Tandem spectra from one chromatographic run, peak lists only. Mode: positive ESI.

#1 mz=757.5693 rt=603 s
267.0875 (4), 319.1300 (5), 515.3898 (16), 516.3824 (10), 543.3638 (5), 544.3561 (5), 645.4479 (9), 646.4540 (9), 691.4904 (4), 757.5679 (100)

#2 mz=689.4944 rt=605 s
223.0599 (3), 353.1236 (3), 465.2454 (19), 467.2675 (4), 577.3136 (2), 577.3712 (38), 578.3771 (8), 579.3925 (14), 580.3878 (7), 689.4951 (100)

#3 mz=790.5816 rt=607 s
123.0778 (7), 184.0729 (15), 237.0751 (7), 678.4539 (15), 733.5418 (11), 786.5884 (11), 787.5529 (8), 787.6037 (13), 788.0649 (8), 790.5831 (100)

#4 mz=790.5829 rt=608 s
118.0928 (10), 337.1569 (12), 419.1983 (9), 421.3120 (9), 555.9252 (11), 674.4692 (11), 680.4562 (9), 728.5177 (10), 787.5737 (20), 790.5736 (100)

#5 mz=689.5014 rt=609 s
175.1046 (15), 208.8890 (14), 236.1428 (14), 274.1621 (13), 375.1636 (13), 413.0893 (16), 490.2964 (13), 577.3657 (30), 686.7787 (21), 689.4953 (100)

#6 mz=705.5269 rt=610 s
140.9726 (38), 181.0833 (37), 261.2032 (33), 286.1427 (34), 325.2130 (32), 343.0213 (35), 533.3938 (57), 607.3791 (37), 703.5076 (92), 705.5185 (100)

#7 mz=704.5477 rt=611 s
190.1196 (32), 245.1146 (31), 286.1412 (70), 304.1559 (64), 322.1637 (100), 350.1604 (43), 434.2862 (56), 435.2972 (26), 462.2835 (31), 704.5478 (36)

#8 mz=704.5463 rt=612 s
276.1604 (18), 286.1402 (64), 304.1519 (74), 305.1529 (20), 322.1623 (94), 323.1697 (26), 350.1543 (100), 416.2748 (24), 434.2890 (62), 462.2854 (34)

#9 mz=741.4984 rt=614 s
133.9579 (17), 170.0949 (15), 331.1501 (15), 576.9849 (14), 583.2954 (15), 612.9688 (15), 739.1733 (15), 739.5109 (23), 739.5770 (18), 741.5076 (100)

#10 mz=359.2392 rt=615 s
169.0854 (14), 170.9911 (15), 175.0072 (17), 229.0304 (10), 241.0620 (12), 275.9802 (19), 299.1693 (8), 319.1160 (7), 357.2897 (13), 359.2382 (100)

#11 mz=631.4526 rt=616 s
172.0022 (13), 217.1171 (13), 244.8434 (12), 287.1958 (17), 309.2126 (16), 327.0376 (15), 563.4658 (100), 564.4723 (67), 622.0310 (51), 629.5180 (13)

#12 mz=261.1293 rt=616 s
149.1135 (5), 151.1119 (6), 161.0765 (7), 177.1232 (10), 184.0952 (14), 189.0811 (7), 247.1237 (10), 259.1597 (8), 259.1978 (6), 261.1255 (100)

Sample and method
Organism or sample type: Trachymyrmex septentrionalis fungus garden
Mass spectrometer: maXis
Extract: DCM:MeOH 2:1
Material: fungus garden
Method: C18 UHPLC, maXis Q-TOF ESI
Data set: 20180213 NSF FGA metadata MassIVE
